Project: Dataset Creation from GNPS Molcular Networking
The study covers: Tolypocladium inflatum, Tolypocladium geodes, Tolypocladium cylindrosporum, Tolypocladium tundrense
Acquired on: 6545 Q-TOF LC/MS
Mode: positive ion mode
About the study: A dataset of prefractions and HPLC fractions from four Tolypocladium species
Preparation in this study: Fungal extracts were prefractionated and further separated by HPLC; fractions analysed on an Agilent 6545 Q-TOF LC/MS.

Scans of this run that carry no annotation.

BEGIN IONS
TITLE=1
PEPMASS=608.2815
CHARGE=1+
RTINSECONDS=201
608.282 100
311.834 11
298.690 11
540.772 11
536.215 11
479.256 11
356.115 6
376.211 6
551.197 5
592.296 3
END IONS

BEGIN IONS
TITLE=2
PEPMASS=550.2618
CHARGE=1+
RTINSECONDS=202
550.260 100
334.843 14
538.738 13
477.725 12
489.229 11
532.230 4
533.379 2
END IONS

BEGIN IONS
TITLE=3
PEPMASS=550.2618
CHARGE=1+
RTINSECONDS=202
524.263 100
522.274 85
214.118 82
294.124 65
138.052 65
437.215 61
212.103 56
550.259 50
367.235 42
358.180 39
507.231 38
478.244 34
488.222 23
309.164 22
188.001 21
294.012 21
290.151 17
385.857 17
END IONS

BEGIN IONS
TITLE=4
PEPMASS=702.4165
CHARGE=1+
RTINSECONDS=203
702.418 100
684.380 7
557.324 5
687.346 3
226.951 3
658.341 2
END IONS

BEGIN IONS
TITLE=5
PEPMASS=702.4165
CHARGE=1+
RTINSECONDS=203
589.342 100
588.340 53
702.416 19
200.078 17
70.064 15
573.355 14
577.310 12
305.163 10
505.799 9
590.345 8
583.290 7
86.057 6
589.451 6
387.174 6
591.346 5
END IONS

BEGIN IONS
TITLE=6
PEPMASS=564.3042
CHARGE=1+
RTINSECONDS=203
564.297 100
556.745 62
461.247 44
547.175 43
169.132 38
522.279 27
499.783 21
462.240 18
548.337 11
462.995 5
556.795 5
END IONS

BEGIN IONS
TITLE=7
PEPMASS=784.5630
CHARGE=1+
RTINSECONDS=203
784.561 100
412.295 6
227.171 4
177.109 4
776.928 4
767.420 3
656.061 3
510.326 2
441.302 2
757.489 1
END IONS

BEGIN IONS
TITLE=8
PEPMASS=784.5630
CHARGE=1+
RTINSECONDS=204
784.562 100
215.141 32
102.090 25
442.310 19
328.221 18
441.303 18
739.505 16
526.359 14
103.122 14
386.275 12
481.328 11
593.399 11
344.262 10
187.144 10
686.289 10
457.343 9
758.485 9
480.307 9
END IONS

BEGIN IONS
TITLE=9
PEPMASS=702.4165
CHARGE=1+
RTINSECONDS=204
702.419 100
601.257 14
588.333 3
568.289 3
678.412 2
475.190 2
END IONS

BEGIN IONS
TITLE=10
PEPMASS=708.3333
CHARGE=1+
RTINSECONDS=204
708.335 100
575.318 25
598.928 4
END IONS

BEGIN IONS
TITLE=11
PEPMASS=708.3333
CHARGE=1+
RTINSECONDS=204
708.331 100
89.059 38
165.052 28
459.222 20
232.098 17
690.315 17
73.030 16
271.112 11
623.324 11
692.339 6
538.239 5
355.175 3
429.190 2
END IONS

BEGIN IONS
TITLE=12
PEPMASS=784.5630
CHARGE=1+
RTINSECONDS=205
526.357 100
784.562 85
328.221 48
441.306 45
58.065 31
509.346 30
215.136 29
395.263 17
129.102 16
157.132 16
90.978 16
470.322 15
691.416 15
442.304 14
187.145 14
778.975 13
97.037 12
413.276 12
END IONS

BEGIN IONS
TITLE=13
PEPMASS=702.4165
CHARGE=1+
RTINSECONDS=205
702.417 100
658.145 5
588.331 3
296.895 2
684.243 2
668.635 2
639.358 1
END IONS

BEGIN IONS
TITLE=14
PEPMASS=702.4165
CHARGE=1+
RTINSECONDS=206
702.420 100
588.338 34
160.113 9
589.341 9
578.285 8
126.055 7
641.311 6
385.222 5
594.222 5
636.765 3
648.341 3
590.352 3
225.159 2
660.393 2
671.363 1
END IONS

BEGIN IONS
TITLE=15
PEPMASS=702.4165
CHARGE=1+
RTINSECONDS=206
588.340 100
589.339 48
225.101 17
590.339 14
167.082 13
387.211 13
431.213 12
618.277 10
702.414 9
86.060 9
98.060 7
316.206 6
240.039 6
576.336 5
90.974 5
470.134 5
489.274 4
588.703 4
END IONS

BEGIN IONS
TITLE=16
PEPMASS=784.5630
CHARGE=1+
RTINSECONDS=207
784.560 100
86.096 12
259.212 10
379.920 6
665.436 6
677.422 5
131.095 4
665.467 3
312.223 3
602.300 3
397.272 3
670.254 3
357.240 3
508.348 2
767.458 1
END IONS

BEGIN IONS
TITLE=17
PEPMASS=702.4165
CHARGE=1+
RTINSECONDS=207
702.416 100
238.131 10
247.018 4
669.345 4
486.357 3
588.344 3
438.940 2
483.364 1
END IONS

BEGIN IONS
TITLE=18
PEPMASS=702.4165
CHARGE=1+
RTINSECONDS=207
702.416 100
588.341 14
80.054 13
594.307 12
274.056 12
225.158 11
133.048 11
252.107 11
589.341 9
199.140 6
596.295 6
535.870 6
169.095 4
594.378 4
258.118 4
303.138 4
646.262 4
674.840 3
END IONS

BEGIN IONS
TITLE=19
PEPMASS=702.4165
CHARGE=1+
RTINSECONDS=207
588.342 100
589.345 100
702.409 64
90.975 45
454.777 40
86.096 22
514.076 13
589.508 13
180.082 7
505.299 7
590.352 6
END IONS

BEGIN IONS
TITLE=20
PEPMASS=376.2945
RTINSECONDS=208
376.294 100
270.823 13
315.775 11
END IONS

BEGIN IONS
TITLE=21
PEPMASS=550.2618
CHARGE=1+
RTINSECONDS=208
550.262 100
215.121 10
210.131 8
426.219 7
533.258 6
404.189 3
END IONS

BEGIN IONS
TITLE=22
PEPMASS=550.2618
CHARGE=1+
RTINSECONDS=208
550.263 100
90.978 96
138.052 88
478.241 84
488.224 75
506.232 64
479.242 57
213.097 46
522.264 45
422.126 38
392.810 37
142.047 27
403.187 21
367.759 18
354.134 17
392.152 15
414.776 14
375.201 13
END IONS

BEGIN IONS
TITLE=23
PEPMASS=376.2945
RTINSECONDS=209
376.296 100
86.058 58
333.253 39
125.109 31
171.122 27
334.260 26
318.859 25
195.066 24
87.092 21
260.816 14
332.267 10
316.243 10
185.133 8
138.125 7
153.129 6
176.140 5
END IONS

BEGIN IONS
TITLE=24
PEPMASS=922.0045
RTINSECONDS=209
922.011 100
848.611 17
907.175 15
876.369 9
832.042 4
END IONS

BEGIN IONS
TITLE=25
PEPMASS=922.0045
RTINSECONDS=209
922.008 100
857.454 22
748.096 20
863.518 18
846.517 14
846.466 9
431.220 6
732.911 4
901.118 3
END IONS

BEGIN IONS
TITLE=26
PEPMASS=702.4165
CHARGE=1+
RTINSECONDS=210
702.421 100
677.329 61
679.415 27
513.353 21
610.765 20
668.338 19
588.346 17
681.174 15
END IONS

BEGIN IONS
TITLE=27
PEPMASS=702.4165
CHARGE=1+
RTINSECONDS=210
702.413 100
574.612 73
660.268 48
389.950 47
589.350 42
600.341 38
533.172 29
214.154 27
58.064 27
546.245 22
383.170 22
588.336 21
369.080 19
486.329 16
253.045 15
168.933 12
512.366 11
524.364 9
END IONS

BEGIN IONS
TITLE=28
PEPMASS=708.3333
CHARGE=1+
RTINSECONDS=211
708.330 100
133.084 31
677.335 19
681.489 8
END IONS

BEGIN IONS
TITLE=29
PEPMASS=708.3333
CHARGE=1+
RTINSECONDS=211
708.333 100
129.102 36
141.053 32
162.071 16
374.205 14
704.887 7
528.790 7
632.283 4
692.340 3
610.326 2
553.251 2
END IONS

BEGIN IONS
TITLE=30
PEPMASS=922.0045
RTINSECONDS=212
922.008 100
864.117 20
454.932 7
860.231 4
END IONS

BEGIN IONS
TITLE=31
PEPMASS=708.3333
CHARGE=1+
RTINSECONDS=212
708.331 100
621.750 33
639.353 17
273.130 16
702.038 9
664.875 5
606.304 4
644.188 4
END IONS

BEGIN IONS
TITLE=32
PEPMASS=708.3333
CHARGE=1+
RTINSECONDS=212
708.329 100
271.113 96
431.207 35
141.052 27
86.058 26
464.188 25
306.853 25
674.316 16
440.250 16
231.117 14
622.301 8
282.081 8
621.781 4
END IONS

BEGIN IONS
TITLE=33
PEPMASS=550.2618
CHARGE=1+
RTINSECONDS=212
550.259 100
531.776 19
296.133 13
512.827 8
526.323 8
537.971 6
488.690 4
503.730 4
416.800 3
515.245 2
524.388 2
END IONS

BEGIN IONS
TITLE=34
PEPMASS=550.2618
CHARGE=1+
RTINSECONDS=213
478.242 100
550.266 32
249.148 29
522.266 24
523.696 15
523.278 14
210.972 14
479.241 13
421.227 12
132.087 11
177.100 9
262.091 9
506.244 6
346.918 6
514.172 5
289.140 4
END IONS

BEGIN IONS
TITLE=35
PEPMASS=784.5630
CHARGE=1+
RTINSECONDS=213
784.564 100
526.357 75
215.137 56
442.310 51
174.158 48
413.310 34
269.194 29
441.309 27
528.367 24
259.209 23
282.178 19
226.179 19
329.230 18
328.222 17
670.339 17
397.279 16
338.244 16
426.277 15
END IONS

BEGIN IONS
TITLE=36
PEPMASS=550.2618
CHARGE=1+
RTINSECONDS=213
550.263 100
516.271 20
522.271 20
484.742 15
392.809 13
102.090 11
306.121 5
415.435 4
493.202 2
END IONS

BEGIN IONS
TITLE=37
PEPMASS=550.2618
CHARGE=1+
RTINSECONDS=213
478.239 100
550.262 68
523.266 48
505.307 45
203.117 29
60.080 20
133.087 19
199.008 16
229.123 11
279.176 9
437.180 8
END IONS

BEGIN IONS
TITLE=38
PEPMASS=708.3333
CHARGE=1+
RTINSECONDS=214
708.337 100
622.287 53
691.543 5
END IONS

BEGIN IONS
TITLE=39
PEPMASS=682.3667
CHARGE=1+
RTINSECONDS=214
682.374 100
509.223 69
580.284 54
569.759 53
616.740 24
637.151 17
END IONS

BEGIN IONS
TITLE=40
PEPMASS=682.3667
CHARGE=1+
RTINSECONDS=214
649.340 100
86.058 98
398.211 91
413.180 80
213.107 77
455.269 74
265.161 71
581.324 70
296.197 69
667.368 66
599.328 64
215.126 62
214.118 48
216.131 47
579.596 45
378.167 41
363.182 36
682.368 35
END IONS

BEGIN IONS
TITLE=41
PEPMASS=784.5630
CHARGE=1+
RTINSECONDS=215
784.569 100
328.220 71
526.357 70
215.137 54
441.303 40
174.156 36
413.271 31
552.348 30
458.347 27
683.458 27
481.321 24
216.132 23
259.218 21
594.403 16
527.352 15
650.372 15
568.306 15
777.417 14
END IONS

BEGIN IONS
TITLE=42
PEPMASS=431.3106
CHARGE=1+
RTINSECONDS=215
145.095 100
431.309 56
423.141 55
140.113 39
352.216 38
229.140 38
317.208 36
347.119 21
299.195 16
411.793 10
END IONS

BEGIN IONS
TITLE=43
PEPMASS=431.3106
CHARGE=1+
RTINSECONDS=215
86.059 100
58.064 89
241.068 42
86.096 30
304.266 19
60.046 16
313.988 11
256.160 11
82.062 10
112.084 10
128.068 9
90.977 9
266.250 9
210.195 5
END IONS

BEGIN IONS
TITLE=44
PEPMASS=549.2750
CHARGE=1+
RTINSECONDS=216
381.244 100
354.978 60
524.284 56
478.245 54
436.889 22
END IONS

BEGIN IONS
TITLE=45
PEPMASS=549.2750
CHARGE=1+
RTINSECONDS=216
522.265 100
86.058 96
421.263 91
523.276 85
478.245 84
356.197 73
324.165 63
69.033 43
258.105 42
312.780 42
442.662 40
228.158 39
532.245 33
488.309 30
308.865 30
326.969 29
149.105 28
488.228 28
END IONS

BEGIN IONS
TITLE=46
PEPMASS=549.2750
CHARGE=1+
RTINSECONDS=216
364.162 100
139.081 100
69.032 60
278.174 58
478.238 29
163.095 23
84.080 22
431.206 19
175.081 19
231.102 17
345.154 17
170.073 16
336.167 16
246.123 16
147.053 13
END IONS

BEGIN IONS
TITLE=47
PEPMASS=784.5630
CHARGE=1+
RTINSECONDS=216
784.563 100
697.827 7
472.928 4
312.227 3
651.201 3
526.363 2
741.038 2
441.302 2
END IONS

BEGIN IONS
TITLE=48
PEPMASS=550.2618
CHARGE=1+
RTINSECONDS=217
550.261 100
295.139 15
486.724 12
89.058 9
133.083 7
416.797 6
442.749 6
212.111 5
521.339 5
506.108 5
460.800 4
493.704 3
END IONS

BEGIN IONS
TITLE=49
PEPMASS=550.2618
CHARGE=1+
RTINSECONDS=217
86.989 100
425.207 80
385.031 75
228.106 66
119.058 63
402.210 59
382.181 50
125.000 43
145.101 26
95.011 23
273.124 21
379.176 17
173.129 13
227.113 12
230.124 7
END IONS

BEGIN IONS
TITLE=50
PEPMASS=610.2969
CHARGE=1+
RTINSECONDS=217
610.299 100
585.643 38
522.198 32
90.975 25
95.048 19
506.221 17
385.243 10
364.157 9
554.915 7
552.952 5
593.303 2
END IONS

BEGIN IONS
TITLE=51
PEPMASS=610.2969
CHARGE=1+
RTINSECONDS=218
97.063 100
64.977 59
487.226 56
310.137 34
596.286 25
592.288 24
398.191 15
END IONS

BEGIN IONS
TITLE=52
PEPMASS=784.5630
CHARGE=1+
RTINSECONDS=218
784.563 100
187.140 6
499.465 4
781.685 3
767.420 2
257.186 2
738.396 2
441.265 2
58.064 1
328.236 1
300.191 1
END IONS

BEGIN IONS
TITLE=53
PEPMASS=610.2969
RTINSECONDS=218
610.299 100
465.233 37
99.041 36
582.393 28
215.142 23
443.203 19
574.844 14
363.169 9
594.291 8
593.287 8
322.089 7
593.227 5
210.143 5
395.998 4
END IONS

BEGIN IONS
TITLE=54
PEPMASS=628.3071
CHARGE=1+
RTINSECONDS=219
270.107 100
211.113 52
380.870 50
143.085 42
217.093 19
363.176 16
610.284 12
305.195 8
368.116 8
380.905 6
END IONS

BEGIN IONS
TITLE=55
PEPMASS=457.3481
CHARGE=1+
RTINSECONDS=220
58.065 100
154.119 14
121.083 13
199.179 9
82.063 7
112.077 4
END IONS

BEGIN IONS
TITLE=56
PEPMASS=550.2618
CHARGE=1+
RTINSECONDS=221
550.260 100
73.085 35
532.376 11
86.096 11
367.157 9
200.087 8
199.110 6
END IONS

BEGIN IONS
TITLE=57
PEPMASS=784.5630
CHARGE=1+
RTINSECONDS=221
784.563 100
526.365 69
328.220 66
187.141 48
215.140 44
441.305 41
385.241 40
527.364 39
329.220 39
259.213 34
413.271 30
469.301 29
612.414 27
237.146 27
594.396 23
426.299 19
700.296 19
618.401 18
END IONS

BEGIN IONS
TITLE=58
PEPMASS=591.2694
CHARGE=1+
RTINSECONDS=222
533.579 100
454.769 67
575.360 48
534.318 37
456.178 34
523.783 28
END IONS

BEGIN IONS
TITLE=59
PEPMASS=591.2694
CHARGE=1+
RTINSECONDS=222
278.144 100
120.965 90
274.114 79
270.104 67
90.977 64
236.066 58
188.917 41
121.049 26
183.124 20
573.290 17
274.159 4
END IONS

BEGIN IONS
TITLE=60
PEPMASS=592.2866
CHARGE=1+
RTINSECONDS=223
592.286 100
518.345 13
457.345 13
392.873 9
316.116 3
467.244 2
END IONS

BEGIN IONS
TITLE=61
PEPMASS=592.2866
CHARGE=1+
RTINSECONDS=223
592.286 100
410.259 25
535.254 22
568.289 19
378.198 16
237.118 15
188.068 13
322.172 13
295.163 9
492.284 8
104.108 6
507.896 5
440.171 4
409.253 2
END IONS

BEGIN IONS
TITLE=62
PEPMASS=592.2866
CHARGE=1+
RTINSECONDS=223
279.121 100
95.084 96
133.100 95
199.074 57
86.060 27
305.133 14
END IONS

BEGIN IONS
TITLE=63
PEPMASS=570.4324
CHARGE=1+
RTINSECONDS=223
570.432 100
230.015 36
393.242 15
133.087 12
227.171 10
561.220 10
284.192 9
328.201 6
543.320 6
553.181 4
184.072 4
483.255 3
312.282 3
482.243 3
END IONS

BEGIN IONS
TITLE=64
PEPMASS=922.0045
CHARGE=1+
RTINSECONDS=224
922.005 100
876.328 5
677.976 5
919.107 3
810.049 1
919.144 1
END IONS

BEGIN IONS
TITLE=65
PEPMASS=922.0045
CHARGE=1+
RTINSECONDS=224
922.007 100
843.135 19
227.921 15
579.261 15
80.945 7
613.648 5
790.005 4
747.660 4
END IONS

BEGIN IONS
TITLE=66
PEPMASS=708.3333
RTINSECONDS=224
708.338 100
276.106 49
705.344 43
690.308 28
625.269 16
556.800 15
END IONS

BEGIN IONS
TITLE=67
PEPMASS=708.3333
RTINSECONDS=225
462.264 100
708.327 91
287.106 78
460.303 68
681.496 68
133.083 64
183.147 63
607.249 63
690.339 50
691.319 32
680.404 16
486.963 15
481.419 10
END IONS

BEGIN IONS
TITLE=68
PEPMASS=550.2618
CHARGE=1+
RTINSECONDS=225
550.260 100
464.276 26
504.704 9
454.288 6
506.229 4
403.697 3
END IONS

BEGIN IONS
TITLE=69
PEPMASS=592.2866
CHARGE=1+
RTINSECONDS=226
592.280 100
574.802 37
444.214 11
398.951 10
534.247 9
END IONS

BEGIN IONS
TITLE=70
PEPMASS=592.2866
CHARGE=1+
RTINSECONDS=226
592.280 100
185.064 72
151.097 58
444.205 53
479.290 51
522.234 48
493.292 42
494.198 41
492.289 39
279.153 31
454.229 22
468.289 18
509.252 17
212.141 11
END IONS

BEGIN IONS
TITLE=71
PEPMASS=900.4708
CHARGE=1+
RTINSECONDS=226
900.470 100
528.142 25
867.894 25
858.805 11
814.341 9
END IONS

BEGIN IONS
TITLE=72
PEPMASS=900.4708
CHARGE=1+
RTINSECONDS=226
900.468 100
800.419 32
101.133 29
372.220 26
757.307 25
136.074 23
683.296 21
814.393 16
703.207 11
325.171 8
786.394 8
788.403 3
688.358 3
END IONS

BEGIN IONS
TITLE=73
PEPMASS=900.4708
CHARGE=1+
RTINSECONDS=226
789.409 100
788.405 75
786.386 71
900.471 34
574.282 33
549.274 31
86.058 30
323.148 27
884.469 25
683.319 22
556.281 22
691.564 22
576.301 21
706.377 20
747.156 19
768.387 18
673.352 18
788.580 16
END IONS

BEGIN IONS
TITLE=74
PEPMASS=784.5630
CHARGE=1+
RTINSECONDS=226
784.560 100
187.143 5
366.141 4
712.518 2
716.043 2
739.513 1
637.256 1
END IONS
